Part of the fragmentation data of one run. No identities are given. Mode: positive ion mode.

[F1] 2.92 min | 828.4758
{"peakList": [[159.1113, 4], [199.1469, 8], [209.1311, 10], [211.1474, 3], [213.1608, 5], [225.1634, 5], [227.1499, 8], [229.1575, 5], [277.1946, 4], [293.2283, 3], [295.2246, 4], [318.2013, 3], [319.2441, 31], [320.2471, 7], [337.2546, 55], [338.2562, 18], [412.2850, 100], [413.2875, 25], [414.2936, 6], [430.2937, 9], [471.1852, 4]]}

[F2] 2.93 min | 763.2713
{"peakList": [[161.0085, 12], [179.0192, 9], [187.0325, 8], [205.0372, 10], [213.0747, 14], [229.0380, 41], [247.0479, 61], [265.0612, 41], [281.1012, 28], [295.1161, 31], [296.1195, 8], [299.1115, 65], [313.1271, 22], [315.0786, 38], [316.0771, 10], [333.0867, 56], [334.0916, 10], [385.1466, 58], [399.1641, 100], [400.1611, 24], [401.1247, 11], [402.1186, 8]]}

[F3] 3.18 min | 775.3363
{"peakList": [[195.0625, 4], [209.0790, 3], [213.0744, 5], [227.0881, 7], [281.1009, 13], [295.1169, 19], [299.1096, 10], [313.1271, 22], [314.1273, 3], [399.1639, 100], [400.1668, 20], [401.1671, 4]]}

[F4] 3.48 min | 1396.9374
{"peakList": [[227.1490, 3], [318.2036, 3], [319.2444, 12], [337.2565, 32], [338.2598, 7], [412.2864, 100], [413.2887, 30], [414.2936, 4], [430.2970, 64], [431.3006, 21], [432.3004, 5], [448.3076, 31], [449.3087, 8], [466.3192, 40], [467.3198, 10], [488.3033, 3]]}

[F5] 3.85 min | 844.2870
{"peakList": [[184.9585, 6], [186.9556, 6], [195.0789, 5], [196.0860, 13], [197.0896, 5], [208.9591, 100], [209.9633, 7], [210.9575, 79], [211.9615, 5], [214.1184, 5], [223.0759, 4], [224.0822, 6], [229.1039, 5], [303.0017, 10], [304.9990, 8], [329.1493, 6], [358.0454, 5], [386.0390, 6], [457.1144, 31], [458.1146, 9], [459.1100, 22], [460.1125, 6]]}

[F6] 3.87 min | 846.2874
{"peakList": [[184.9562, 6], [186.9586, 6], [196.0858, 9], [208.9587, 100], [209.9632, 9], [210.9575, 73], [211.9612, 8], [214.1171, 7], [224.0822, 7], [229.1012, 6], [280.1252, 6], [303.0017, 8], [305.0007, 11], [326.1391, 6], [328.1643, 5], [329.1473, 7], [358.0444, 6], [386.0369, 7], [457.1121, 32], [458.1186, 6], [459.1110, 33], [460.1140, 7]]}

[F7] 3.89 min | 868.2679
{"peakList": [[252.0608, 15], [394.1604, 24], [595.1325, 17], [622.1311, 20], [623.1356, 15], [624.1265, 17], [639.1431, 30], [640.1466, 17], [641.1376, 31], [664.1722, 39], [666.1717, 48], [709.1710, 15], [736.1630, 43], [737.1689, 24], [738.1597, 56], [739.1597, 20], [753.1862, 100], [754.1871, 45], [755.1875, 94], [756.1863, 21], [866.2687, 52], [868.2686, 53]]}

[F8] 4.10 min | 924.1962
{"peakList": [[246.1492, 7], [264.8721, 7], [275.9993, 6], [286.8730, 56], [288.8697, 100], [289.8727, 7], [290.8694, 47], [321.9327, 6], [369.3065, 7], [377.3124, 5], [395.3313, 10], [396.3274, 7], [413.3381, 12], [463.9504, 7], [535.0192, 12], [537.0209, 20], [539.0242, 12], [677.9675, 6], [922.0101, 43]]}

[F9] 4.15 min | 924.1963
{"peakList": [[214.1171, 6], [262.8698, 4], [264.8698, 5], [274.0022, 6], [275.9987, 4], [286.8711, 49], [288.8700, 100], [289.8738, 8], [290.8686, 40], [297.1627, 5], [329.1475, 5], [377.3150, 4], [382.9133, 5], [384.9081, 4], [395.3222, 5], [396.3102, 6], [465.9498, 4], [535.0266, 10], [537.0179, 13], [538.0186, 4], [539.0198, 5], [922.0106, 13]]}

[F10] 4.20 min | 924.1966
{"peakList": [[264.8677, 10], [273.9998, 7], [275.9969, 5], [280.1277, 7], [286.8706, 62], [288.8713, 100], [289.8749, 12], [290.8695, 49], [326.1364, 5], [329.1446, 12], [359.3072, 9], [377.3184, 14], [378.3106, 10], [382.9103, 8], [395.3256, 26], [396.3196, 11], [413.3381, 27], [535.0229, 11], [537.0187, 22], [538.0227, 5], [539.0204, 5], [922.0158, 25]]}

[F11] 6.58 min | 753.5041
{"peakList": [[323.2061, 6], [352.2399, 100], [353.2419, 22], [354.2519, 13], [356.2741, 6], [366.2554, 6], [408.3040, 7], [524.3022, 11], [525.3058, 6], [545.4142, 6], [705.4856, 9], [707.5096, 31], [708.5071, 15]]}

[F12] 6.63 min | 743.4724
{"peakList": [[352.2392, 100], [353.2427, 23], [354.2535, 13], [355.2570, 6], [356.2693, 5], [524.2984, 5], [705.4827, 11], [706.4992, 7], [707.4981, 15], [708.4975, 11]]}

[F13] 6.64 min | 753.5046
{"peakList": [[323.2162, 6], [352.2391, 100], [353.2410, 22], [354.2510, 13], [514.3160, 7], [524.3066, 7], [525.3026, 4], [705.4780, 8], [706.4759, 3], [707.4946, 24], [708.5049, 15], [709.5096, 5]]}

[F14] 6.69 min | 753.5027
{"peakList": [[323.2151, 6], [352.2396, 100], [353.2425, 19], [354.2519, 10], [356.2701, 4], [514.3210, 4], [524.3000, 9], [705.4915, 7], [706.4845, 3], [707.5004, 20], [708.5023, 9]]}

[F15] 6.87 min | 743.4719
{"peakList": [[228.1110, 5], [229.1257, 4], [242.1315, 3], [323.2126, 4], [352.2392, 100], [353.2409, 25], [354.2528, 16], [355.2535, 5], [356.2770, 5], [381.3062, 3], [382.2945, 3], [408.2980, 3], [514.3197, 5], [524.3008, 9], [525.3027, 5], [545.4290, 4], [705.4942, 10], [706.4891, 6], [707.5024, 22], [708.5033, 11]]}

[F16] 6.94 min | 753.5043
{"peakList": [[242.1322, 3], [323.2136, 6], [352.2403, 100], [353.2418, 25], [354.2546, 15], [355.2554, 3], [356.2705, 8], [408.3055, 5], [514.3144, 5], [524.3003, 13], [525.3021, 4], [545.4186, 6], [705.4856, 7], [706.4955, 4], [707.5008, 27], [708.5059, 15], [709.5165, 3]]}

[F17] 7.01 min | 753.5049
{"peakList": [[242.1308, 6], [323.2129, 10], [337.2197, 4], [339.2343, 3], [352.2405, 100], [353.2445, 22], [354.2545, 12], [355.2587, 3], [356.2704, 6], [366.2578, 3], [408.3043, 5], [514.3215, 12], [515.3224, 4], [524.3048, 12], [525.3091, 7], [545.4278, 7], [546.4210, 4], [705.4867, 7], [706.4860, 4], [707.5047, 38], [708.5058, 18], [709.5079, 5]]}

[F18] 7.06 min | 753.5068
{"peakList": [[242.1303, 4], [323.2115, 3], [324.2151, 3], [352.2404, 100], [353.2444, 30], [354.2531, 10], [356.2697, 7], [408.3014, 4], [514.3209, 8], [524.3018, 15], [525.3093, 4], [545.4226, 6], [705.4930, 7], [706.4839, 5], [707.5010, 39], [708.5101, 20]]}

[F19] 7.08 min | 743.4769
{"peakList": [[298.1952, 3], [323.2149, 10], [352.2416, 100], [353.2420, 21], [354.2527, 13], [356.2732, 4], [408.3059, 4], [514.3264, 6], [524.3061, 13], [525.3048, 4], [545.4196, 7], [705.4860, 8], [707.5060, 30], [708.5086, 13], [709.5134, 4]]}

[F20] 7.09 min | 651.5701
{"peakList": [[237.2249, 12], [254.2498, 13], [263.2393, 6], [305.2963, 15], [306.2844, 14], [309.2937, 6], [331.3094, 8], [332.3018, 7], [333.2895, 31], [334.2951, 5], [351.3029, 25], [352.2865, 100], [353.2910, 25], [359.3077, 8], [369.3140, 18], [370.2951, 8], [377.3117, 10], [378.3019, 49], [379.3016, 15], [380.3150, 8], [395.3192, 7], [397.3326, 6]]}

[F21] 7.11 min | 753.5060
{"peakList": [[242.1302, 6], [323.2128, 5], [352.2392, 100], [353.2424, 30], [354.2556, 12], [356.2711, 7], [362.2236, 3], [408.2998, 5], [492.2757, 3], [514.3159, 10], [515.3195, 4], [524.3015, 13], [525.3078, 7], [526.3051, 4], [545.4191, 6], [546.4190, 5], [705.4833, 6], [706.4854, 5], [707.4978, 44], [708.5029, 32], [709.5076, 6]]}

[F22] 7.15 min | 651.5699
{"peakList": [[237.2209, 11], [263.2396, 13], [305.2956, 10], [306.2830, 10], [331.3112, 18], [333.2918, 13], [334.2991, 8], [335.3044, 8], [351.3006, 17], [352.2850, 78], [353.2918, 12], [359.3059, 20], [369.3077, 12], [370.2980, 8], [371.3174, 8], [377.3201, 17], [378.3009, 100], [379.3036, 22], [380.3062, 8], [395.3298, 13], [396.3145, 11], [397.3303, 8]]}

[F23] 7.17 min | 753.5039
{"peakList": [[175.0859, 6], [188.0838, 3], [242.1284, 6], [323.2105, 7], [352.2387, 100], [353.2416, 29], [354.2517, 11], [355.2578, 4], [356.2718, 8], [357.2775, 4], [366.2556, 6], [408.2976, 7], [514.3185, 13], [524.3031, 19], [525.3063, 8], [528.3358, 4], [545.4211, 9], [705.4884, 7], [706.4918, 5], [707.4979, 43], [708.5020, 26], [709.5141, 7]]}

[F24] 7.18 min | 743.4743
{"peakList": [[242.1284, 4], [323.2151, 4], [352.2398, 100], [353.2413, 28], [354.2521, 12], [355.2586, 4], [356.2718, 8], [408.3003, 3], [514.3168, 7], [524.3043, 12], [525.2996, 5], [545.4189, 3], [705.4843, 7], [706.4828, 4], [707.5004, 31], [708.5056, 17], [709.5032, 4]]}

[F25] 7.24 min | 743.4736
{"peakList": [[228.1100, 4], [323.2119, 7], [324.2118, 4], [352.2395, 100], [353.2440, 27], [354.2536, 17], [356.2683, 7], [408.3005, 8], [492.2651, 3], [514.3162, 7], [515.3148, 4], [524.3038, 16], [525.3054, 6], [545.4307, 5], [546.4291, 5], [705.4858, 12], [707.5016, 31], [708.5059, 23], [709.5138, 5]]}

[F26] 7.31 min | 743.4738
{"peakList": [[242.1302, 3], [323.2127, 4], [352.2401, 100], [353.2425, 30], [354.2561, 8], [355.2631, 4], [356.2735, 5], [357.2768, 4], [408.2977, 4], [514.3163, 9], [515.3184, 5], [524.3047, 10], [525.3059, 5], [545.4321, 4], [705.4958, 7], [706.4872, 4], [707.5033, 30], [708.5081, 18]]}

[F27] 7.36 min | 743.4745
{"peakList": [[202.0916, 4], [242.1314, 4], [323.2137, 4], [352.2389, 100], [353.2426, 33], [354.2515, 15], [355.2613, 6], [356.2698, 7], [408.3041, 8], [514.3188, 10], [524.3020, 11], [525.3027, 6], [545.4150, 5], [705.4841, 7], [706.4987, 3], [707.5001, 40], [708.5065, 15], [709.4968, 6]]}

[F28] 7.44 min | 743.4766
{"peakList": [[202.0983, 4], [228.1126, 4], [242.1298, 4], [323.2115, 4], [325.2318, 4], [352.2386, 100], [353.2394, 22], [354.2497, 15], [355.2542, 5], [356.2714, 7], [408.3061, 5], [514.3215, 10], [518.4022, 3], [524.2957, 11], [525.3016, 5], [545.4265, 6], [705.4763, 5], [706.4875, 4], [707.4985, 43], [708.5013, 18], [709.5041, 4]]}

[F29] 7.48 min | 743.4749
{"peakList": [[202.0961, 7], [228.1095, 8], [323.2063, 8], [352.2354, 100], [353.2390, 29], [354.2503, 14], [356.2663, 7], [408.2953, 6], [492.2811, 7], [514.3141, 8], [524.2948, 13], [525.3008, 11], [545.4164, 6], [546.4091, 5], [705.4758, 6], [706.4775, 6], [707.4951, 37], [708.5030, 19]]}

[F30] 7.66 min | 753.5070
{"peakList": [[202.0992, 5], [242.1296, 5], [323.2186, 6], [352.2401, 100], [353.2433, 37], [354.2528, 12], [356.2720, 12], [362.2194, 6], [408.3035, 7], [514.3112, 14], [524.3004, 25], [525.3063, 7], [545.4208, 12], [546.4220, 9], [683.5323, 9], [707.5016, 73], [708.5049, 29], [709.5101, 10], [710.3876, 6], [751.5226, 9]]}

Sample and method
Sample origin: Pseudoalteromonas
Instrument: micrOTOF-Q II
Run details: collection: Technical University of Denmark
Title: Large Pseudoalteromonas v1
